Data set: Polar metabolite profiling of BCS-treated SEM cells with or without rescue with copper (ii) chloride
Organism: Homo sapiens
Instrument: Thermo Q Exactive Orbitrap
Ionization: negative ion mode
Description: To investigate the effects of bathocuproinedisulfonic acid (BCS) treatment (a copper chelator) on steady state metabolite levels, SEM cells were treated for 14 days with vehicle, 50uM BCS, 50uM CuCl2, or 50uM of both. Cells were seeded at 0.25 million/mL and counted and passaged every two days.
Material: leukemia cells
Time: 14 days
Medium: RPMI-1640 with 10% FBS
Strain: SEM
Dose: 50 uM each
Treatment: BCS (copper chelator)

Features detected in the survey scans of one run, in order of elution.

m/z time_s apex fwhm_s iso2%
792.745 1121 1.5e5 10 -
241.217 1121 1.4e5 4 -
150.962 1121 1.2e5 10 -
182.005 1123 2.1e5 16 -
439.863 1123 1.7e5 25 -
211.953 1123 1.5e5 6 -
366.885 1123 1.1e5 7 -
222.915 1123 1.1e5 4 -
266.929 1124 3.9e5 37 -
188.931 1124 2.0e5 10 -
732.428 1124 1.4e5 7 -
683.778 1124 1.4e5 4 -
898.210 1124 1.3e5 9 -
271.945 1124 1.3e5 3 -
79.865 1124 1.2e5 9 -
200.957 1126 3.3e5 25 -
162.969 1126 2.2e5 7 -
873.717 1126 1.5e5 9 -
931.194 1126 1.2e5 7 -
163.016 1127 2.3e5 9 -
246.930 1127 1.4e5 9 -
838.397 1129 1.7e5 9 -
754.422 1129 1.6e5 4 -
979.349 1130 1.2e5 7 -
789.742 1130 1.2e5 9 -
792.247 1130 1.1e5 6 -
739.261 1130 1.1e5 7 -
75.009 1132 1.8e6 49 -
134.986 1132 1.4e5 21 -
194.952 1133 1.0e5 20 -
865.378 1133 9.8e4 6 -
746.747 1135 2.3e5 9 -
620.786 1135 1.7e5 8 -
808.065 1135 1.4e5 5 -
852.718 1135 1.4e5 8 -
673.770 1136 2.2e5 7 -
840.707 1136 2.7e5 8 -
726.751 1136 2.1e5 8 -
779.736 1136 2.0e5 8 -
946.671 1136 2.0e5 6 -
693.766 1136 1.8e5 7 -
799.731 1136 1.7e5 8 -
832.716 1136 1.6e5 8 -
567.802 1136 1.2e5 6 -
408.855 1137 3.3e5 8 -
355.873 1137 2.6e5 8 -
375.869 1137 2.5e5 7 -
562.800 1137 1.9e5 7 12
640.782 1137 1.7e5 8 -
734.738 1138 2.1e5 8 -
681.757 1138 1.1e5 5 -
456.834 1139 3.9e5 8 -
628.773 1139 2.9e5 6 8
522.806 1139 2.8e5 8 9
310.878 1139 1.1e6 9 7
416.842 1139 8.9e5 8 5
350.870 1139 8.0e5 9 -
363.860 1139 1.4e5 5 -
644.747 1140 1.5e5 6 -
383.856 1140 9.7e4 6 -
91.022 1141 1.7e6 18 -
244.906 1141 1.6e6 11 7
538.779 1141 2.1e5 6 -
660.720 1141 1.2e5 5 -
424.829 1141 1.2e5 5 -
578.774 1141 1.0e5 6 -
432.816 1142 5.6e5 6 12
472.808 1142 2.7e5 7 -
178.934 1142 9.9e5 14 -
366.844 1142 5.9e5 8 13
554.756 1142 1.8e5 6 -
326.852 1143 7.7e5 9 13
488.782 1143 2.1e5 6 -
570.729 1143 1.3e5 7 -
260.880 1144 1.2e6 12 15
448.790 1144 4.1e5 6 18
676.697 1144 1.1e5 5 -
384.816 1144 1.1e5 9 -
504.756 1145 1.6e5 6 -
138.942 1145 1.5e6 26 -
200.942 1145 7.2e5 21 -
182.931 1145 7.0e5 24 -
156.952 1145 6.6e5 20 -
118.958 1145 5.7e5 8 -
382.818 1145 4.4e5 8 -
342.826 1147 7.0e5 14 22
464.764 1147 3.5e5 9 22
586.703 1147 1.4e5 6 -
520.729 1147 1.2e5 9 -
140.940 1147 1.1e5 21 -
564.721 1147 1.0e5 8 -
602.677 1148 1.1e5 11 -
398.792 1148 4.6e5 15 -
480.738 1150 3.5e5 19 38
400.790 1150 1.3e5 13 -
580.695 1150 9.9e4 21 -
276.854 1150 1.6e6 23 -
536.702 1150 1.1e5 26 -
320.844 1151 2.3e5 22 -
194.908 1151 3.3e5 20 -
298.862 1151 1.6e5 14 -
618.652 1151 1.1e5 24 -
278.852 1153 3.1e5 23 -
118.958 1153 8.7e5 21 -
414.766 1153 5.1e5 25 41
97.984 1153 1.4e5 21 -
210.882 1153 1.1e5 20 -
596.669 1154 1.5e5 20 -
91.022 1155 1.6e6 28 -
358.800 1155 9.5e5 26 33
336.818 1155 6.1e5 18 27
496.711 1155 4.6e5 23 -
156.914 1155 2.8e5 18 -
498.709 1155 2.0e5 23 -
432.738 1155 1.8e5 17 -
552.677 1155 1.4e5 21 -
458.756 1155 1.3e5 26 -
634.626 1155 1.2e5 21 -
198.905 1156 1.7e6 21 -
154.916 1156 1.6e6 20 -
292.828 1156 1.5e6 18 29
238.859 1156 1.4e6 18 8
374.774 1156 8.6e5 18 38
200.903 1156 2.8e5 20 -
74.968 1156 2.6e5 23 -
514.683 1157 1.3e5 20 -
95.986 1158 1.7e6 24 -
139.976 1158 8.0e5 26 -
216.916 1158 6.3e5 20 -
430.740 1158 3.8e5 20 -
172.926 1158 3.0e5 20 -
436.774 1158 2.6e5 17 34
512.685 1158 2.6e5 20 -
260.906 1158 1.8e5 13 -
237.865 1158 1.6e5 17 -
254.872 1158 1.6e5 17 -
612.645 1158 1.1e5 16 -
474.729 1159 1.7e5 20 -
598.667 1159 1.1e5 16 -
118.964 1162 1.2e5 23 -
210.926 1170 9.7e4 41 -
382.818 1176 1.8e5 15 -
326.852 1181 2.4e5 19 -
166.054 1182 5.6e5 12 -
366.845 1184 1.2e5 17 -
166.054 1190 5.7e5 6 -
